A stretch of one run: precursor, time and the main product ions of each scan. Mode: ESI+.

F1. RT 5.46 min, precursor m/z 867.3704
m/z:
453.166, 454.169, 437.186, 136.077, 90.979, 86.098, 158.964, 455.159, 533.811, 226.947, 268.139, 424.154, 231.131, 438.199, 664.740, 185.128, 456.178, 87.050, 284.121, 760.028, 835.779, 373.193
I(rel):
999, 444, 125, 120, 94, 90, 89, 86, 65, 61, 60, 58, 57, 54, 54, 52, 52, 51, 51, 49, 49, 48

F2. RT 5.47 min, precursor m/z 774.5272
m/z:
437.192, 438.206, 158.963, 500.832, 574.263, 268.012, 436.276, 486.877, 439.215, 436.122, 492.826, 765.602, 90.977, 244.088, 538.782, 226.953, 258.913, 504.983, 371.922, 593.916, 254.894, 380.884
I(rel):
999, 188, 122, 86, 71, 68, 67, 66, 65, 63, 63, 62, 59, 58, 55, 53, 53, 53, 51, 51, 50, 50

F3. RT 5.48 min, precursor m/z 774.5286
m/z:
437.195, 438.196, 439.207, 411.118, 460.181, 431.859, 507.180, 696.362, 308.900, 430.916, 744.766, 198.976, 298.904, 734.008, 657.813, 669.343, 640.142, 511.193, 134.979, 378.906, 627.094, 716.673
I(rel):
999, 192, 117, 92, 82, 81, 78, 77, 72, 70, 69, 66, 66, 65, 63, 63, 60, 57, 55, 54, 54, 54

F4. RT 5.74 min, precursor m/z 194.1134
m/z:
135.043, 107.049, 136.048, 168.057, 123.943, 184.059, 136.881, 140.031, 77.038, 127.004, 154.940, 135.091
I(rel):
999, 951, 155, 143, 97, 84, 73, 65, 52, 50, 50, 42

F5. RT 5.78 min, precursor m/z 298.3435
m/z:
298.345, 186.222, 263.125, 116.965, 186.187, 254.919, 90.976, 106.904, 201.161, 98.976, 186.013, 113.093, 149.017, 163.980, 264.973, 93.071, 278.078
I(rel):
999, 394, 108, 92, 80, 80, 76, 76, 76, 74, 72, 70, 68, 68, 66, 52, 50

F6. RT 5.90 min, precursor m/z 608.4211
m/z:
357.279, 358.282, 449.259, 431.244, 467.266, 450.268, 321.259, 135.119, 95.085, 359.285, 215.178, 403.272, 412.274, 247.171, 412.779, 339.264, 195.137, 221.155, 432.250, 468.265, 421.274, 235.171
I(rel):
999, 338, 331, 141, 119, 75, 70, 59, 49, 46, 43, 43, 43, 41, 35, 35, 34, 33, 32, 26, 26, 26

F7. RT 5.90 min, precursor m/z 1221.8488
m/z:
829.556, 830.561, 437.264, 831.564, 824.545, 825.550, 438.265, 826.549, 827.545, 823.537, 832.574
I(rel):
999, 469, 455, 167, 113, 111, 97, 47, 47, 41, 20

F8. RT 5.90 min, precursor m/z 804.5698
m/z:
415.282, 416.286, 433.292, 357.278, 417.289, 434.296, 608.420, 608.925
I(rel):
999, 184, 163, 34, 26, 25, 24, 21

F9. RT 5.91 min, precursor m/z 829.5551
m/z:
437.265, 438.266, 437.192, 184.075, 415.283, 439.278, 438.194, 455.269, 435.252, 416.285, 757.526
I(rel):
999, 302, 186, 76, 74, 58, 45, 44, 32, 31, 26

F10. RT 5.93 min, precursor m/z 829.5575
m/z:
437.264, 438.267, 437.195, 439.271, 184.073, 829.564, 415.281, 438.196, 455.274, 185.074, 416.288, 439.194
I(rel):
999, 275, 189, 69, 66, 62, 56, 48, 35, 28, 24, 23

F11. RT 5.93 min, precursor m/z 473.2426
m/z:
415.282, 431.248, 437.260, 416.284, 449.263, 210.103, 395.226, 83.025, 223.092, 467.272, 147.110, 396.224, 250.171, 263.054, 265.771, 80.947, 419.254, 417.273, 412.088, 413.228, 432.251, 294.006
I(rel):
999, 363, 361, 340, 206, 121, 106, 102, 98, 96, 91, 89, 83, 74, 74, 70, 70, 68, 64, 64, 64, 62

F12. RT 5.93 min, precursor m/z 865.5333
m/z:
473.240, 474.245, 475.236, 80.947, 437.269, 337.275, 476.207, 632.334, 226.956, 433.316, 666.115, 747.061, 645.290, 718.361, 455.234, 459.883, 475.172, 627.384, 545.251, 247.170, 300.136, 414.201
I(rel):
999, 297, 252, 238, 153, 97, 60, 56, 50, 49, 45, 45, 43, 42, 40, 40, 37, 37, 36, 33, 33, 33

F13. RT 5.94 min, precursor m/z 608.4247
m/z:
357.278, 358.283, 449.256, 431.249, 359.286, 467.266, 608.417, 450.261, 215.181, 321.256, 403.268, 247.165, 243.209, 412.277, 412.774, 432.252, 468.279, 201.166, 163.149, 599.416, 415.290, 451.265
I(rel):
999, 356, 326, 115, 96, 78, 59, 55, 51, 46, 43, 40, 37, 36, 34, 32, 32, 31, 30, 28, 27, 26

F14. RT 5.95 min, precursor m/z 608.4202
m/z:
357.279, 358.282, 431.245, 449.257, 467.268, 403.268, 412.274, 412.775, 450.261, 339.270, 221.151, 359.287, 403.767, 394.265, 608.420, 599.912, 275.199, 321.259, 243.209, 432.253, 451.261, 147.118
I(rel):
999, 269, 215, 176, 103, 73, 58, 57, 56, 54, 49, 43, 41, 41, 36, 34, 34, 34, 33, 32, 29, 26

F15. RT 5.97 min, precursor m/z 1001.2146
m/z:
608.418, 608.920, 609.427, 823.543, 357.282, 610.419, 358.281, 609.916, 824.542, 599.903, 415.288, 805.042, 607.243, 844.411, 608.029
I(rel):
999, 544, 229, 123, 113, 94, 68, 68, 61, 52, 39, 25, 23, 23, 23

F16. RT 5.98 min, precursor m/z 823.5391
m/z:
823.541, 437.265, 431.259, 415.287, 627.897, 416.279, 618.384, 449.272, 627.391, 438.267, 610.881, 478.289, 728.179, 167.111, 450.260, 609.388, 467.276, 435.337, 413.229, 820.528, 592.363, 807.559
I(rel):
999, 330, 138, 106, 97, 91, 91, 74, 68, 57, 54, 53, 50, 43, 43, 41, 41, 38, 37, 37, 35, 34

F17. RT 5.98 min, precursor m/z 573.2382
m/z:
437.263, 505.250, 438.264, 416.305, 506.240, 571.635, 454.220, 506.275, 423.124, 439.268, 537.050, 573.236, 294.080, 304.939, 532.170, 84.959, 357.281, 140.972, 164.918, 431.255, 561.243, 445.249
I(rel):
999, 375, 307, 107, 107, 94, 92, 92, 90, 85, 74, 74, 72, 70, 64, 63, 61, 59, 59, 59, 59, 57

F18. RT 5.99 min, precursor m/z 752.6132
m/z:
415.282, 360.323, 416.283, 417.292, 620.154, 358.311, 412.223, 367.198, 392.074, 708.215, 255.207, 265.141, 437.193, 433.307, 601.184, 536.761, 360.225, 363.211, 567.217, 635.147, 727.251, 339.074
I(rel):
999, 640, 532, 173, 147, 142, 136, 134, 131, 131, 129, 126, 115, 107, 102, 97, 92, 89, 79, 79, 79, 73

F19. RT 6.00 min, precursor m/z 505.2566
m/z:
437.264, 438.271, 439.262, 422.247, 481.246, 188.156, 431.247, 399.241, 432.248, 323.184, 413.264, 415.286, 437.136, 136.077, 395.129, 418.298, 421.255, 233.043, 420.252, 405.187
I(rel):
999, 339, 123, 111, 103, 81, 79, 77, 75, 71, 71, 71, 69, 67, 61, 61, 61, 59, 59, 46

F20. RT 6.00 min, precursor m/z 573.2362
m/z:
437.265, 438.280, 505.254, 439.266, 545.175, 163.153, 231.076, 482.983, 467.272, 524.228, 233.041, 415.261, 434.238, 489.214, 350.067, 457.176, 419.250, 434.181, 461.238, 547.175, 243.990, 434.284
I(rel):
999, 267, 217, 146, 88, 82, 82, 80, 73, 69, 68, 66, 66, 64, 55, 53, 51, 49, 49, 49, 47, 47

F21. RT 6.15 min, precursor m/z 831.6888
m/z:
184.074, 200.950, 90.975, 158.961, 420.889, 186.075, 352.910, 226.951, 488.885, 185.075, 369.901, 242.994, 432.258, 829.832, 86.095, 428.953, 637.053, 514.423, 131.081, 239.767, 444.297, 448.975
I(rel):
999, 110, 105, 104, 101, 98, 81, 80, 77, 64, 60, 59, 59, 59, 56, 56, 55, 54, 49, 49, 49, 49

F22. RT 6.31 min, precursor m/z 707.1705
m/z:
707.175, 184.075, 264.923, 226.955, 700.442, 185.079, 228.954, 537.222, 409.155, 437.279, 158.962, 573.263, 257.102, 270.961, 524.191, 306.906, 106.950, 353.144, 437.178, 507.833, 438.208, 467.844
I(rel):
999, 366, 220, 157, 120, 115, 113, 108, 106, 103, 101, 101, 91, 91, 87, 84, 82, 82, 80, 80, 77, 77

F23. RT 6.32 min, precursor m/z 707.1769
m/z:
184.073, 83.063, 408.840, 437.205, 299.103, 320.864, 374.898, 369.172, 501.116, 128.952, 186.946, 353.840, 505.262, 545.178, 301.197, 304.908, 174.951, 534.821, 343.019, 185.079, 238.922, 454.946
I(rel):
999, 256, 236, 226, 221, 212, 212, 197, 197, 182, 182, 182, 177, 177, 172, 162, 157, 157, 148, 143, 138, 133

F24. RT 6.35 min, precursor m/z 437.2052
m/z:
184.891, 231.067, 149.129, 170.051, 186.907, 98.068, 232.905, 272.921, 345.245, 197.997, 303.117, 128.951, 135.000, 336.885, 262.872, 341.205, 157.064, 195.158, 398.221, 194.132, 248.967, 257.144
I(rel):
999, 742, 711, 697, 697, 636, 636, 636, 636, 606, 590, 575, 560, 560, 545, 515, 500, 485, 485, 469, 409, 303

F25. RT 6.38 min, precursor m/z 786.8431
m/z:
184.073, 378.916, 226.950, 242.942, 310.922, 514.884, 174.956, 446.815, 104.108, 86.098, 171.004, 185.074, 251.124, 436.879, 377.244, 536.176, 277.228, 264.926, 769.148, 163.000, 693.108, 124.994
I(rel):
999, 239, 226, 170, 143, 118, 99, 84, 76, 74, 72, 71, 69, 69, 66, 66, 62, 61, 61, 59, 56, 54

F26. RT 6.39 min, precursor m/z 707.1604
m/z:
707.169, 184.074, 226.949, 200.949, 90.976, 232.913, 437.197, 163.072, 128.954, 431.913, 83.060, 251.161, 160.969, 180.092, 297.279, 605.562, 134.999, 190.938, 378.925, 158.965, 264.927, 227.954
I(rel):
999, 516, 418, 317, 305, 175, 159, 154, 149, 149, 139, 115, 110, 106, 103, 101, 96, 96, 96, 94, 94, 89

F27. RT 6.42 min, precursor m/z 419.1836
m/z:
419.183, 184.069, 172.958, 79.910, 208.126, 321.141, 147.004, 361.321, 125.003, 315.202, 205.037, 128.104, 119.084, 175.110, 353.178, 89.007, 90.972, 284.297
I(rel):
999, 152, 109, 86, 86, 84, 75, 73, 71, 70, 61, 59, 55, 54, 46, 43, 38, 38

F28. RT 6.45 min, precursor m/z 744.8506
m/z:
200.951, 184.074, 336.927, 158.962, 310.938, 358.838, 226.950, 308.295, 185.072, 567.846, 95.086, 472.820, 236.151, 377.241, 510.887, 740.972, 90.974, 742.956, 155.106, 447.277, 401.004, 448.863
I(rel):
999, 660, 461, 143, 129, 123, 116, 114, 109, 109, 107, 107, 102, 100, 100, 93, 89, 89, 86, 86, 84, 84

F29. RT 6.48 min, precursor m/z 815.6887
m/z:
184.073, 200.951, 185.076, 336.921, 226.950, 158.964, 252.875, 104.105, 124.998, 675.625, 261.262, 650.679, 404.920, 378.872, 146.980, 186.076, 413.811, 446.918, 411.262, 699.811, 718.759, 363.192
I(rel):
999, 119, 114, 80, 76, 61, 49, 46, 41, 41, 32, 31, 30, 29, 26, 25, 25, 24, 23, 22, 22, 22

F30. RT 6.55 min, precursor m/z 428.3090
m/z:
90.978, 158.965, 184.886, 226.952, 355.915, 311.299, 140.069, 268.306, 325.314, 333.061, 381.052
I(rel):
999, 258, 243, 213, 83, 70, 66, 64, 54, 49, 45

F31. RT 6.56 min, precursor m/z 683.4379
m/z:
683.438, 90.975, 195.111, 354.270, 383.865, 345.248, 345.210, 462.890, 220.013, 141.088, 499.147, 392.334, 294.878, 205.042, 347.211, 612.119, 321.237, 681.476, 372.101, 293.300, 346.193, 341.199
I(rel):
999, 258, 189, 142, 136, 130, 128, 128, 125, 122, 122, 119, 114, 111, 111, 105, 103, 103, 100, 97, 94, 92

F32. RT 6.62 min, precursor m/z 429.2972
m/z:
90.976, 158.962, 429.301, 226.950, 158.998, 268.293, 426.459, 285.241, 325.328, 360.220, 311.295, 146.998, 241.238, 427.315, 184.886, 305.172, 292.104, 427.353, 132.984, 172.111, 255.193, 224.878
I(rel):
999, 696, 690, 325, 127, 115, 115, 97, 97, 95, 85, 79, 77, 75, 73, 71, 69, 69, 63, 63, 61, 59

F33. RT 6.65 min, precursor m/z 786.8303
m/z:
184.075, 310.924, 378.913, 242.941, 226.949, 446.905, 185.078, 601.513, 174.957, 217.095, 390.052, 637.002, 394.273, 241.985, 402.049, 605.547, 739.097, 396.877, 86.096, 726.989, 90.977, 427.828
I(rel):
999, 170, 157, 142, 97, 69, 69, 45, 45, 43, 39, 39, 39, 37, 36, 35, 35, 34, 32, 32, 31, 31

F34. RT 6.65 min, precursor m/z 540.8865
m/z:
200.952, 284.292, 311.291, 256.268, 181.163, 257.265, 473.186, 312.302, 168.072, 388.854, 518.390, 299.041, 381.190, 158.964, 299.171, 176.974, 271.034, 310.924, 333.199, 537.382, 336.924, 225.050
I(rel):
999, 320, 254, 135, 126, 115, 104, 93, 88, 88, 86, 82, 82, 75, 73, 68, 68, 68, 68, 68, 66, 64

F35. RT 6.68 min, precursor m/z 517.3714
m/z:
517.376, 128.950, 256.270, 515.353, 284.280, 388.276, 158.960, 216.922, 257.270, 361.277, 285.134, 182.054, 336.934, 185.891, 216.168, 331.265, 374.278, 200.953, 269.864, 90.976, 388.054, 264.933
I(rel):
999, 112, 93, 82, 68, 63, 62, 59, 57, 56, 55, 53, 49, 47, 47, 47, 46, 44, 41, 40, 35, 34

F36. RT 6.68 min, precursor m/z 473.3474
m/z:
473.347, 200.956, 201.954, 158.962, 234.896, 275.045, 285.265, 184.891, 214.238, 229.061, 210.183, 313.268, 319.225, 333.092, 431.363, 289.090, 454.439, 226.283, 266.170, 373.232, 375.207, 428.410
I(rel):
999, 299, 129, 100, 96, 74, 74, 69, 63, 63, 61, 58, 58, 56, 56, 53, 51, 47, 47, 47, 47, 39

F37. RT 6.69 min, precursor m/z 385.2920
m/z:
385.292, 184.886, 383.392, 225.042, 382.333, 89.023, 175.110, 327.245, 355.118, 383.278, 217.110, 117.040, 182.893
I(rel):
999, 130, 68, 58, 53, 49, 46, 46, 45, 40, 39, 36, 36

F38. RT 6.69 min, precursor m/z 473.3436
m/z:
473.345, 200.954, 132.965, 158.965, 201.954, 207.060, 156.110, 344.143, 125.092, 287.962, 471.384, 191.066, 471.327, 387.325, 470.472, 431.266, 405.230, 128.954
I(rel):
999, 446, 127, 78, 69, 69, 61, 59, 51, 48, 43, 42, 42, 40, 40, 39, 35, 33

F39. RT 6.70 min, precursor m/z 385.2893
m/z:
385.294, 338.352, 121.032, 272.976, 363.860, 383.198, 184.885, 213.088, 181.923, 299.065, 367.292, 184.071, 383.269
I(rel):
999, 116, 104, 99, 78, 70, 66, 66, 65, 61, 53, 47, 44

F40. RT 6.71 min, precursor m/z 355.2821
m/z:
355.279, 101.041, 97.103, 82.943, 84.089, 95.086, 99.060, 111.082, 216.928, 115.060, 116.057, 193.000, 285.000, 201.168, 207.094, 121.105, 315.272, 114.050, 133.048, 197.172, 90.976, 295.151
I(rel):
999, 162, 94, 93, 93, 91, 87, 83, 77, 74, 74, 60, 60, 57, 57, 55, 55, 53, 53, 49, 47, 45

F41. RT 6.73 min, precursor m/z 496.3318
m/z:
226.949, 158.963, 90.977, 496.330, 83.063, 268.271, 158.940, 119.089, 263.193, 283.262, 437.197, 317.185, 355.221, 494.525, 365.053, 201.054, 441.209, 360.305, 145.104, 252.870, 357.148, 294.866
I(rel):
999, 864, 418, 380, 123, 100, 74, 68, 63, 61, 61, 60, 55, 55, 51, 49, 49, 48, 46, 46, 45, 43

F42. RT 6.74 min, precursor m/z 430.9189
m/z:
90.977, 158.963, 429.320, 226.949, 247.013, 184.886, 371.221, 118.049, 216.111, 311.288, 372.187, 334.202, 180.975, 280.868, 404.199, 161.810, 173.145, 235.156, 377.242, 428.289, 412.298, 214.983
I(rel):
999, 753, 637, 599, 79, 76, 73, 67, 67, 64, 63, 61, 54, 54, 54, 51, 49, 46, 45, 40, 37, 36

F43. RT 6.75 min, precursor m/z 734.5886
m/z:
184.074, 200.955, 226.948, 185.075, 282.171, 158.960, 634.591, 313.272, 343.230, 274.279, 86.095, 364.933, 713.506, 336.927, 591.548, 619.346, 702.789, 691.499, 253.133, 502.208, 174.953, 582.874
I(rel):
999, 165, 132, 122, 90, 74, 60, 58, 57, 55, 53, 53, 52, 50, 50, 50, 50, 49, 48, 48, 46, 46

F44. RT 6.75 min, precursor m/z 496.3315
m/z:
226.950, 158.964, 90.977, 496.327, 83.061, 362.930, 337.237, 288.166, 475.354, 266.234, 173.021, 467.289, 366.827, 336.214, 184.895, 184.078, 197.068, 228.954, 166.975, 362.855, 310.246, 493.509
I(rel):
999, 945, 928, 478, 198, 157, 81, 79, 78, 76, 72, 71, 69, 67, 66, 64, 64, 64, 60, 60, 57, 57

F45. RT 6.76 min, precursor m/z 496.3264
m/z:
158.963, 226.950, 90.977, 496.331, 184.894, 83.063, 212.248, 494.386, 210.049, 238.159, 95.087, 493.354, 112.120, 294.980, 486.225, 335.250, 494.581, 285.285, 361.291, 283.263, 493.227, 493.280
I(rel):
999, 968, 785, 372, 143, 88, 86, 85, 75, 68, 60, 60, 55, 55, 55, 53, 53, 52, 52, 50, 49, 49

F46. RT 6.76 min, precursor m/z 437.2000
m/z:
437.195, 184.888, 252.879, 196.002, 187.092, 435.198, 198.955, 283.117, 194.087, 196.993, 238.194, 286.055, 175.148, 212.242, 398.237, 435.028, 179.136, 123.077
I(rel):
999, 192, 157, 128, 100, 98, 92, 77, 75, 71, 71, 71, 69, 69, 65, 65, 63, 61

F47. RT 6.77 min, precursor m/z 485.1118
m/z:
485.118, 123.120, 283.256, 200.205, 184.887, 240.232, 377.261, 437.275, 441.102, 80.945, 284.238, 345.231, 259.116, 482.483, 232.915, 377.305, 151.147, 465.255, 89.053, 255.064, 340.271, 438.262
I(rel):
999, 717, 604, 540, 524, 475, 467, 459, 443, 395, 395, 395, 379, 338, 322, 322, 298, 290, 282, 282, 282, 274

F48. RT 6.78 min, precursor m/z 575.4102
m/z:
575.414, 90.974, 216.922, 149.136, 174.954, 241.151, 573.341, 460.357, 346.789, 293.165, 226.970, 438.192, 208.131, 363.054, 85.100, 384.253, 573.294, 573.386, 125.096, 439.250, 409.274, 232.088
I(rel):
999, 114, 102, 92, 89, 84, 84, 74, 69, 68, 66, 64, 63, 63, 60, 60, 60, 60, 58, 56, 55, 53

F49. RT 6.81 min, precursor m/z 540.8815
m/z:
200.953, 256.265, 311.297, 284.298, 312.289, 184.886, 90.976, 257.267, 224.884, 252.879, 285.268, 283.262, 336.931, 226.863, 529.367, 158.963, 85.098, 539.339, 201.955, 226.956, 258.987, 264.273
I(rel):
999, 791, 187, 183, 172, 156, 120, 116, 101, 96, 79, 64, 63, 61, 61, 56, 55, 53, 52, 51, 49, 48

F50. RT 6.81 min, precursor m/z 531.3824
m/z:
531.385, 283.263, 284.265, 158.961, 226.959, 285.283, 83.088, 529.487, 90.978, 528.518, 394.332, 200.949, 184.888, 509.346, 191.028, 193.084, 312.299, 387.319, 481.499, 358.823, 480.481, 286.188
I(rel):
999, 764, 448, 294, 191, 116, 96, 89, 76, 72, 67, 65, 63, 63, 58, 58, 56, 52, 52, 47, 45, 43

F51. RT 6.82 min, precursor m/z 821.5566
m/z:
184.072, 821.557, 185.075, 764.596, 186.078, 640.610, 729.781, 506.198, 642.584, 641.598, 379.929, 546.850, 818.654, 548.831, 277.904, 765.611, 306.057, 111.115, 416.884, 164.994, 415.774, 232.908
I(rel):
999, 247, 154, 110, 87, 86, 71, 68, 67, 66, 61, 59, 58, 57, 55, 55, 54, 53, 53, 52, 50, 49

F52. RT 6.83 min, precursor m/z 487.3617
m/z:
487.359, 485.114, 226.954, 246.240, 311.033, 90.977, 207.966, 438.276, 252.877, 309.131, 191.065, 158.969, 471.307, 80.952, 255.220, 353.136, 356.022, 480.135, 484.460, 216.930, 317.123, 421.233
I(rel):
999, 104, 61, 60, 57, 49, 47, 46, 43, 43, 39, 37, 35, 32, 32, 32, 31, 31, 31, 27, 27, 25

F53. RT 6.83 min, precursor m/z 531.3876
m/z:
531.391, 283.264, 158.962, 529.364, 90.977, 226.956, 184.890, 200.952, 499.313, 256.270, 275.128, 494.487, 210.192, 528.981, 528.525, 242.244, 268.258, 159.971, 441.218, 489.309, 91.054, 131.952
I(rel):
999, 935, 235, 160, 149, 139, 128, 117, 97, 95, 82, 81, 77, 75, 73, 70, 70, 64, 64, 64, 62, 62

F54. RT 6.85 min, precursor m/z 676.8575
m/z:
200.953, 336.924, 90.977, 226.949, 643.767, 372.175, 201.958, 201.000, 675.100, 312.965, 373.269, 337.924, 405.222, 449.770, 158.962, 184.159, 140.959, 673.580, 184.071, 404.896, 321.321, 447.303
I(rel):
999, 452, 112, 86, 85, 79, 58, 54, 54, 53, 52, 51, 51, 50, 47, 47, 46, 45, 44, 44, 43, 42

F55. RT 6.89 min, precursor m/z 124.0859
m/z:
124.087, 83.061, 122.099, 95.071, 107.067, 81.071
I(rel):
999, 250, 213, 132, 99, 54

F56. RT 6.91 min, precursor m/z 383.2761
m/z:
383.275, 148.004, 111.035, 328.207, 341.354, 241.127, 233.965, 94.026, 267.263, 295.154, 343.298, 311.233, 184.889, 381.259
I(rel):
999, 130, 108, 101, 101, 94, 91, 79, 79, 79, 77, 72, 67, 55

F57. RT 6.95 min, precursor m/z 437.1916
m/z:
437.192, 184.890, 371.157, 82.946, 128.953, 161.095, 270.997, 249.188, 293.132, 369.296, 163.087, 191.066, 265.136, 83.063, 165.089, 406.223, 255.134, 435.337, 158.960, 435.276, 394.213, 234.042
I(rel):
999, 301, 123, 108, 99, 76, 48, 47, 47, 47, 45, 45, 45, 44, 44, 44, 43, 43, 42, 42, 40, 39

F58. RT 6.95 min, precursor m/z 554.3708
m/z:
554.369, 226.950, 551.645, 552.628, 352.812, 286.317, 177.088, 216.922, 158.963, 219.005, 280.999, 298.269, 307.037, 113.131, 420.194, 284.263, 193.120, 551.350, 551.483, 355.148, 437.263, 158.027
I(rel):
999, 315, 213, 183, 130, 97, 92, 92, 86, 81, 79, 77, 77, 74, 74, 65, 63, 63, 58, 55, 55, 49

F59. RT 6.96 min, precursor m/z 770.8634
m/z:
226.952, 362.926, 158.960, 200.950, 711.531, 430.908, 565.570, 767.528, 363.932, 498.912, 437.198, 227.211, 174.956, 83.062, 294.932, 712.967, 394.890, 599.488, 731.008, 467.407, 242.939, 309.941
I(rel):
999, 127, 117, 69, 65, 64, 55, 53, 37, 36, 34, 33, 31, 30, 30, 30, 28, 28, 28, 27, 26, 25

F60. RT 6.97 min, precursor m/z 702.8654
m/z:
226.951, 158.964, 362.923, 90.977, 184.073, 294.863, 294.938, 430.908, 200.952, 633.456, 185.078, 364.964, 83.061, 562.507, 363.940, 700.833
I(rel):
999, 312, 153, 140, 124, 79, 69, 46, 42, 38, 29, 24, 22, 21, 20, 20

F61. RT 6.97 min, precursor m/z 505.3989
m/z:
184.890, 502.378, 240.234, 505.396, 503.383, 252.878, 502.319, 371.159, 175.038, 437.186, 441.288, 137.998, 250.180, 230.992, 226.875, 395.162, 413.316, 269.147, 345.160, 165.054, 185.885, 285.185
I(rel):
999, 590, 573, 397, 350, 240, 200, 171, 144, 135, 110, 97, 94, 92, 85, 85, 85, 83, 79, 74, 74, 74

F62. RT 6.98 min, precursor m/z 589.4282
m/z:
589.431, 252.877, 200.954, 320.861, 226.951, 495.288, 184.886, 90.978, 270.888, 504.410, 123.046, 158.966, 336.921, 387.277, 399.236, 388.855, 353.860, 385.186, 386.845, 403.832, 587.408, 174.918
I(rel):
999, 329, 147, 133, 124, 124, 107, 89, 89, 82, 80, 78, 78, 78, 78, 76, 74, 74, 74, 74, 74, 73

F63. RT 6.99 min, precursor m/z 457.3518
m/z:
457.348, 184.889, 252.877, 391.096, 112.111, 220.095, 185.886, 250.953, 83.038, 166.117, 170.127, 196.976, 285.132, 143.066, 392.228, 101.048, 202.896, 258.199, 315.163, 163.148, 185.983, 238.217
I(rel):
999, 283, 88, 54, 50, 50, 48, 46, 45, 44, 44, 43, 42, 40, 40, 38, 38, 38, 38, 37, 37, 36

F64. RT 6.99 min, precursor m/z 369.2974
m/z:
369.298, 184.886, 174.091, 194.092, 232.920, 367.233, 202.900, 285.009, 185.891, 90.973
I(rel):
999, 99, 92, 67, 66, 65, 50, 49, 40, 39

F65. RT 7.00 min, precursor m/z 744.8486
m/z:
200.952, 336.927, 184.074, 472.904, 404.912, 83.059, 158.965, 226.952, 378.926, 90.977, 146.983, 200.998, 352.796, 340.943, 630.970, 242.943, 372.964, 268.966, 175.148, 341.103, 216.926, 379.166
I(rel):
999, 476, 196, 154, 132, 89, 74, 67, 63, 58, 48, 45, 44, 42, 42, 39, 37, 35, 33, 33, 31, 31

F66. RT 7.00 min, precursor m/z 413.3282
m/z:
325.216, 371.171, 119.083, 372.170, 197.946, 139.074, 255.117, 346.862, 208.959, 331.055, 411.165, 332.181, 344.132, 163.072, 357.164, 359.317, 338.059, 370.326, 358.153, 411.309
I(rel):
999, 999, 899, 544, 500, 466, 444, 444, 422, 422, 388, 377, 366, 355, 344, 322, 311, 289, 244, 244

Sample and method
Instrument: maXis
Run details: time: 72 h anaerobic incubation; medium: fecal culture medium with bile salts; extract: methanol; method: polar C18 reverse phase, positive ESI, maXis Q-ToF; run type: medium control; strain: Propionibacterium acnes HL025PA1
Dataset: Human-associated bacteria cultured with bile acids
